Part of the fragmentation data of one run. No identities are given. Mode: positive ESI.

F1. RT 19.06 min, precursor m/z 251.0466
strong (>30%): 233.211
medium (5-30%): 123.068 137.058 149.089 175.101 191.123 193.181 205.117 209.158 215.238

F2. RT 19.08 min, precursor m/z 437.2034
strong (>30%): 377.349 392.346 419.413
medium (5-30%): 169.078 307.348 323.073 363.353 391.220 401.445 420.355

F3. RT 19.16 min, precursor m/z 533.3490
strong (>30%): 392.438 515.555 525.180
medium (5-30%): 293.267 385.375 459.368 474.425 475.660 477.436 501.316

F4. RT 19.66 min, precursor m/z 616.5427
strong (>30%): 616.541
medium (5-30%): 140.143 503.414
weak (<5%): 141.147 461.416 462.418 476.402 477.405 502.415 504.415

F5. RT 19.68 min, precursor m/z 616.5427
strong (>30%): 503.476 504.472
medium (5-30%): 461.468 475.483 476.472 477.488 502.481
weak (<5%): 140.024 462.476

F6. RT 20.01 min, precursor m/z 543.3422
strong (>30%): 485.381 535.135
medium (5-30%): 215.195 283.297 430.523 469.418 525.382 526.361
weak (<5%): 403.478 431.417

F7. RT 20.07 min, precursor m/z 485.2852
strong (>30%): 133.011 351.249
medium (5-30%): 123.068 147.020 169.129 187.085 279.214 333.302 335.266 467.520

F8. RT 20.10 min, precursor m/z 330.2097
strong (>30%): 330.214
medium (5-30%): 93.875 123.837 128.954 145.049 212.094 215.033 233.738 270.243 312.326

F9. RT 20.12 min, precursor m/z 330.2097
strong (>30%): 270.291 312.346 313.283
medium (5-30%): 85.097 141.150 190.007 207.155 208.115 253.121 256.304

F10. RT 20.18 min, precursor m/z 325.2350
strong (>30%): 289.314 307.244
medium (5-30%): 123.034 137.179 151.114 191.201 205.230 265.300 267.206 283.327

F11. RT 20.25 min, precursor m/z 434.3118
strong (>30%): 321.004 322.982 324.139 349.118 376.427 377.233 378.210 389.285 417.385 425.730

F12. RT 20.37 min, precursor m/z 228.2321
strong (>30%): 128.167 193.125 200.115 210.175 211.135
medium (5-30%): 94.952 107.015 130.145 170.085 213.183

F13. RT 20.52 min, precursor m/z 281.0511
strong (>30%): 263.173 264.208
medium (5-30%): 109.119 137.095 151.137 165.075 222.994 235.273 245.248 246.128

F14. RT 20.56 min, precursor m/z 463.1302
strong (>30%): 420.248 427.470 445.469 446.238
medium (5-30%): 197.165 255.192 377.979 403.319 405.411 444.455

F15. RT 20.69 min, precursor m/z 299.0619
strong (>30%): 94.989 95.085 104.122 116.871 184.162 243.134 281.266

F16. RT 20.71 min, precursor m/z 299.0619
strong (>30%): 281.321
medium (5-30%): 199.145 225.021 253.229 263.287 264.324 267.313 271.291 283.100 285.270

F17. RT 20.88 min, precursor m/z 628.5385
strong (>30%): 583.517
medium (5-30%): 460.412 628.538

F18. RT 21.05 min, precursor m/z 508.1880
strong (>30%): 371.108 421.353 423.231 445.189 463.298
medium (5-30%): 223.078 297.174 309.385 462.499 490.472

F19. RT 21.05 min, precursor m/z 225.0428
strong (>30%): 166.957
medium (5-30%): 105.033 108.903 168.140 184.968 197.096 209.029
weak (<5%): 151.123 183.113 211.008

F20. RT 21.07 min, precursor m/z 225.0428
strong (>30%): 207.095 208.981
medium (5-30%): 95.099 123.075 137.064 169.142 179.155 189.224 197.196 211.015

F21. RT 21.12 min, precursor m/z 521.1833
strong (>30%): 463.485 476.402 503.508
medium (5-30%): 389.375 433.338 447.457 461.472 475.522 504.406 513.170

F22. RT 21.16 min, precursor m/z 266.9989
strong (>30%): 249.206
medium (5-30%): 95.069 97.092 109.106 125.095 151.048 169.115 193.173 207.123 231.243

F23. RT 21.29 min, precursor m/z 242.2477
strong (>30%): 206.235 224.170 225.220
medium (5-30%): 157.103 168.087 182.979 184.034 186.195 200.178 201.204

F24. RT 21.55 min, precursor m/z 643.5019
strong (>30%): 531.376 643.502
medium (5-30%): 445.316 489.379 557.440
weak (<5%): 377.254 378.261 475.314 501.378

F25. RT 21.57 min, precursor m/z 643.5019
strong (>30%): 531.411
medium (5-30%): 445.385 557.528
weak (<5%): 378.290 475.364 489.466 501.440

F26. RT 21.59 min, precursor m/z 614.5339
strong (>30%): 475.521 502.471
medium (5-30%): 460.462 501.447 503.517 597.580
weak (<5%): 140.086 363.294 599.585

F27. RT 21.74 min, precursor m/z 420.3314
strong (>30%): 171.082 403.260
medium (5-30%): 266.290

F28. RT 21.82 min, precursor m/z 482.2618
strong (>30%): 421.265
medium (5-30%): 104.041 167.911 422.253 464.417 465.412

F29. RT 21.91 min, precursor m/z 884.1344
strong (>30%): 510.142 797.554 866.790
medium (5-30%): 340.034 482.283 509.512 783.215 798.553 799.714 826.651

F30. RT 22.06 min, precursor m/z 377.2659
strong (>30%): 195.106 271.252 359.311
medium (5-30%): 89.012 133.136 177.069 247.240 293.057 345.353 360.411

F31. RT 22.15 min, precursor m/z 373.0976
strong (>30%): 287.007 357.067
medium (5-30%): 266.999 268.996 283.263 284.265 285.010 286.009
weak (<5%): 128.954 267.998

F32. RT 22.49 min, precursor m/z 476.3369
strong (>30%): 403.285 459.367
medium (5-30%): 137.102 195.133 363.340 364.365 420.382 457.702
weak (<5%): 362.308 441.501

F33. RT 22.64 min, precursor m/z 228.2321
strong (>30%): 128.056 193.173 210.268 211.181
medium (5-30%): 115.055 122.042 153.970 168.131 186.127 186.931

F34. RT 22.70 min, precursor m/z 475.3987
strong (>30%): 363.282
medium (5-30%): 321.295 364.352 376.311 403.492 419.239 460.455
weak (<5%): 209.130 322.361 457.431

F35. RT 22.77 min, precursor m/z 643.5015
strong (>30%): 490.430 531.412 557.478 613.584
medium (5-30%): 378.272 445.395 460.466 475.365 587.491 615.625

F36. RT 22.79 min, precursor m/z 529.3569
strong (>30%): 408.333
medium (5-30%): 121.972
weak (<5%): 511.504

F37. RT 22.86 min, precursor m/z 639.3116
strong (>30%): 583.248
medium (5-30%): 394.090 395.091 526.184 527.186 582.246 639.312
weak (<5%): 393.087

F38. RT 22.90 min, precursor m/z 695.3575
strong (>30%): 480.521 597.613 610.431 659.646 661.548 664.583 672.705 676.665 677.668 686.916

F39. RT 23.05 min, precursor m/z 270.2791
strong (>30%): 158.156 252.130 253.161
medium (5-30%): 97.072 206.980 215.112 224.280 228.203 238.263 261.801

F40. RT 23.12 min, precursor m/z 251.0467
strong (>30%): 233.209
medium (5-30%): 151.070 167.160 175.059 177.143 193.146 209.185 215.219
weak (<5%): 119.044 235.253

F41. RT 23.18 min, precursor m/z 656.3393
strong (>30%): 639.416
medium (5-30%): 611.704 638.517

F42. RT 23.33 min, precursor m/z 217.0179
strong (>30%): 155.017 157.058 173.008 189.170 199.098
medium (5-30%): 95.019 121.020 129.969 133.083 200.130

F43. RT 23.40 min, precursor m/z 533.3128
strong (>30%): 515.489 525.001
medium (5-30%): 431.507 445.322 448.303 459.216 473.023 497.692 516.570 522.491

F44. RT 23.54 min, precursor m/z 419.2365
strong (>30%): 116.998 221.069 297.140
medium (5-30%): 193.010 219.107 323.262 401.341
weak (<5%): 181.102

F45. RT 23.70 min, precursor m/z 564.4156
strong (>30%): 480.398 508.397
medium (5-30%): 481.444 509.444 546.309 547.404

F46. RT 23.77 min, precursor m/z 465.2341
strong (>30%): 447.408
medium (5-30%): 333.388 343.303 380.875 405.408 409.327 419.431 429.425 446.663 448.343

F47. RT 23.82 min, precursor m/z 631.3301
strong (>30%): 104.107 487.279
medium (5-30%): 546.353
weak (<5%): 146.982

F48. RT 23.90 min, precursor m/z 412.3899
strong (>30%): 352.307 394.329
medium (5-30%): 301.178 366.340 367.322 370.144 395.299
weak (<5%): 251.163 371.250 377.353

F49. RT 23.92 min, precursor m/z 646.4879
strong (>30%): 534.371
medium (5-30%): 475.493 492.471 518.479 526.346 541.464 599.514 631.451
weak (<5%): 560.527 628.463

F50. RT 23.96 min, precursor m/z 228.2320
strong (>30%): 167.949 193.223 210.179 211.238
medium (5-30%): 144.097 170.171 171.067 175.211 183.095 192.096

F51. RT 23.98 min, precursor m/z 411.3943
strong (>30%): 217.024 393.373 394.463
medium (5-30%): 195.092 329.188 337.215 351.324 352.378 367.117 369.311

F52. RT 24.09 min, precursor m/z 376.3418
strong (>30%): 292.202 293.186 302.186
medium (5-30%): 113.059 131.070 209.128 306.695 345.955 358.248 358.313

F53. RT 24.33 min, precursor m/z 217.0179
strong (>30%): 155.103 157.140 173.156 199.048
medium (5-30%): 121.099 132.949 161.146 175.097 181.154 200.049

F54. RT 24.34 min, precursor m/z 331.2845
strong (>30%): 98.984 135.080 149.096 177.091 313.329
medium (5-30%): 225.781 235.846 263.964 274.746

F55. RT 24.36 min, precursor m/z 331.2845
strong (>30%): 313.279
medium (5-30%): 149.081 191.176 247.174 253.070 255.023 271.211 273.166 314.173 315.188

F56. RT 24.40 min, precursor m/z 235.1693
strong (>30%): 105.137 137.044 151.113 161.094 177.135 179.114 217.189
medium (5-30%): 135.098 165.056 193.064

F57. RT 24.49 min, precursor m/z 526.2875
strong (>30%): 465.235 526.287
medium (5-30%): 104.107 167.980 184.073 185.077
weak (<5%): 186.077 341.303 483.247

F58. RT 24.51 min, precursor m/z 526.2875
strong (>30%): 465.248 508.447
medium (5-30%): 466.273 509.496
weak (<5%): 167.899 183.991 341.310 441.245 507.839 518.095

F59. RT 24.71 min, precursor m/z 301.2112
strong (>30%): 284.271 285.152
medium (5-30%): 95.961 244.147 256.260 259.256 261.082 266.157 267.240 275.090

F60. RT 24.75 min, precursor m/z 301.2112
strong (>30%): 217.222 283.333
medium (5-30%): 136.929 163.070 175.213 179.175 191.113 203.214 243.122 284.274

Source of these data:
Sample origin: Homo sapiens
Mass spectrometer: LTQ Orbitrap Velos
Run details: time: 0 hours; method: lipidomics, positive mode; treatment: MERS-CoV delta4b mutant infection; material: Calu-3 2B4 cells
Data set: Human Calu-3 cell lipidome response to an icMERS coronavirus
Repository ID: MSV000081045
